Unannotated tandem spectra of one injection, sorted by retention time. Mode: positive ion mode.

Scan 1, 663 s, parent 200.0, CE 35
peakList = [(158.9, 999), (181.9, 73), (128.9, 20)]

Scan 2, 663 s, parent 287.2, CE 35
peakList = [(268.9, 999), (131.0, 342), (189.0, 252), (246.1, 213), (221.0, 201), (199.2, 179), (147.9, 150), (226.8, 111), (225.4, 103), (203.3, 73)]

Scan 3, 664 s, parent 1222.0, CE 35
peakList = [(1089.8, 999), (1222.1, 759), (990.2, 646), (878.3, 430), (978.0, 368), (1091.3, 341), (634.0, 252), (866.2, 146), (858.0, 106), (766.0, 88), (758.0, 68), (1151.3, 59), (655.1, 53), (486.4, 52)]

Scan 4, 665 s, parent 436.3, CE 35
peakList = [(391.0, 999), (419.5, 115), (390.0, 62), (260.3, 47), (167.1, 41)]

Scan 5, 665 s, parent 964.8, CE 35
peakList = [(906.6, 999), (954.6, 325), (862.4, 269), (896.3, 260), (341.2, 159), (638.2, 153)]

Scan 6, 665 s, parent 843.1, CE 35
peakList = [(829.3, 999), (820.6, 375)]

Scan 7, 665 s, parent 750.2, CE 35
peakList = [(490.1, 999)]

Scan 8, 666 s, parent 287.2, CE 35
peakList = [(245.8, 999), (227.2, 588), (187.1, 516), (269.2, 496), (183.1, 439), (223.2, 391), (225.2, 245), (199.2, 211), (257.5, 195), (175.0, 193)]

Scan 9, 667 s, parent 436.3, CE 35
peakList = [(391.1, 999), (419.0, 75), (220.2, 43), (256.7, 39), (227.6, 36), (272.4, 36), (380.5, 27), (279.0, 26)]

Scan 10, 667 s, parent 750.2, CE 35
peakList = [(723.5, 999), (728.0, 892), (637.8, 676), (704.3, 256)]

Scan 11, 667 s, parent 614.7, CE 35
peakList = [(323.3, 999), (467.0, 679), (520.9, 637), (597.5, 490), (553.2, 453), (504.9, 440), (356.4, 425), (184.6, 377)]

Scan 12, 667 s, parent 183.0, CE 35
peakList = [(141.8, 999)]

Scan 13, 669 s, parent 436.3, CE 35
peakList = [(391.0, 999), (260.6, 201)]

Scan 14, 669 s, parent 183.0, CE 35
peakList = [(141.9, 999), (159.7, 23)]

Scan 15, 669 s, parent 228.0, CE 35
peakList = [(186.9, 999), (193.0, 109), (209.2, 69), (196.7, 42)]

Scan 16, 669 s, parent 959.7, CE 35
peakList = [(947.6, 999)]

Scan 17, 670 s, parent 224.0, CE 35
peakList = [(182.9, 999), (207.1, 401), (208.1, 215), (200.9, 176), (196.5, 137), (182.2, 135), (170.8, 58), (214.8, 35), (179.9, 32), (178.9, 22)]

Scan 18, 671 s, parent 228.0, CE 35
peakList = [(186.9, 999), (171.2, 47), (85.0, 35)]

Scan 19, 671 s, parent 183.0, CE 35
peakList = [(141.9, 999), (159.7, 21)]

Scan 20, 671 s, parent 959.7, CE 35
peakList = [(941.6, 999), (887.5, 688)]

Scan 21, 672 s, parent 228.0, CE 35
peakList = [(187.0, 999), (183.2, 30), (211.1, 24)]

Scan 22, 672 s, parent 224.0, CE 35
peakList = [(182.9, 999), (207.3, 657), (208.3, 182), (200.9, 123), (206.2, 59), (156.0, 49), (161.2, 36)]

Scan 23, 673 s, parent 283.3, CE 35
peakList = [(265.3, 999), (120.9, 277), (241.9, 250), (237.1, 201), (165.3, 170), (199.1, 146), (89.0, 139), (163.1, 117), (96.8, 108), (107.0, 84), (170.8, 73), (247.2, 69), (149.0, 69), (260.5, 66), (203.2, 61), (226.9, 57), (135.4, 49), (256.7, 40), (137.1, 40), (151.3, 34), (195.0, 29)]

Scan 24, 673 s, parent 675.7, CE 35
peakList = [(489.3, 999), (325.6, 774), (611.6, 368), (603.8, 142), (280.7, 121)]

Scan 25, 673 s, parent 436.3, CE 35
peakList = [(392.0, 999), (381.3, 628), (296.9, 485), (306.9, 281), (401.3, 278), (217.0, 199), (378.1, 199), (420.3, 135), (261.6, 122), (396.5, 109), (390.7, 84)]

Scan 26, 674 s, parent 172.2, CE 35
peakList = [(130.9, 999), (154.0, 223), (148.8, 73), (126.0, 72), (155.1, 23)]

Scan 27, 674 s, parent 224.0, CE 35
peakList = [(183.0, 999), (207.0, 484), (193.6, 210), (182.2, 199), (83.7, 129)]

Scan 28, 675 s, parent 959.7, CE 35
peakList = [(518.1, 999), (716.5, 231)]

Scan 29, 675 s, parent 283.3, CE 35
peakList = [(265.3, 999), (247.4, 282), (149.0, 261), (241.3, 200), (176.9, 177), (237.1, 160), (133.0, 132), (155.0, 131), (109.0, 94), (213.2, 81), (125.0, 69), (111.1, 69), (252.1, 64), (169.1, 56), (195.3, 54), (199.1, 53), (89.0, 47), (283.4, 44), (225.2, 43), (150.8, 39), (190.7, 39), (268.2, 34), (171.1, 31), (93.2, 30), (163.4, 29), (135.0, 26), (242.0, 25)]

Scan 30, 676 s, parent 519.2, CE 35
peakList = [(413.4, 999), (472.7, 654)]

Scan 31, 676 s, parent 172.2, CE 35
peakList = [(130.8, 999), (153.9, 384), (151.6, 164), (155.0, 87), (148.7, 82), (123.7, 49), (146.2, 42), (126.0, 31)]

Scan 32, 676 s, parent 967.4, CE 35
peakList = [(295.5, 999)]

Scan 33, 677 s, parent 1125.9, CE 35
peakList = [(1056.8, 999)]

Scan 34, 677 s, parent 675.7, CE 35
peakList = [(660.0, 999)]

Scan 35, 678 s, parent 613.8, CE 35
peakList = [(542.9, 999), (600.6, 629), (596.8, 474), (475.6, 444), (595.7, 338), (281.1, 295), (613.7, 279), (575.1, 278), (477.2, 236), (481.9, 218), (567.9, 185), (282.0, 179), (258.3, 162), (353.3, 147)]

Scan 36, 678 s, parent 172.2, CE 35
peakList = [(130.9, 999), (136.1, 67), (148.6, 62), (155.2, 52), (126.0, 29), (152.1, 28), (154.3, 26), (113.0, 23), (114.0, 22), (129.1, 21)]

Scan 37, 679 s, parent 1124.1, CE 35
peakList = [(879.0, 999), (1010.0, 774), (992.2, 350)]

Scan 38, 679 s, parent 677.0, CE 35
peakList = [(338.1, 999), (639.7, 221)]

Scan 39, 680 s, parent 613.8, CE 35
peakList = [(599.8, 999), (219.8, 809), (596.5, 700), (217.1, 492)]

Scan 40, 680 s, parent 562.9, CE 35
peakList = [(405.0, 999), (323.3, 472), (544.6, 404)]

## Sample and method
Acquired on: LTQ-FT (Thermo Fisher Scientific)
Run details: blank injection
Data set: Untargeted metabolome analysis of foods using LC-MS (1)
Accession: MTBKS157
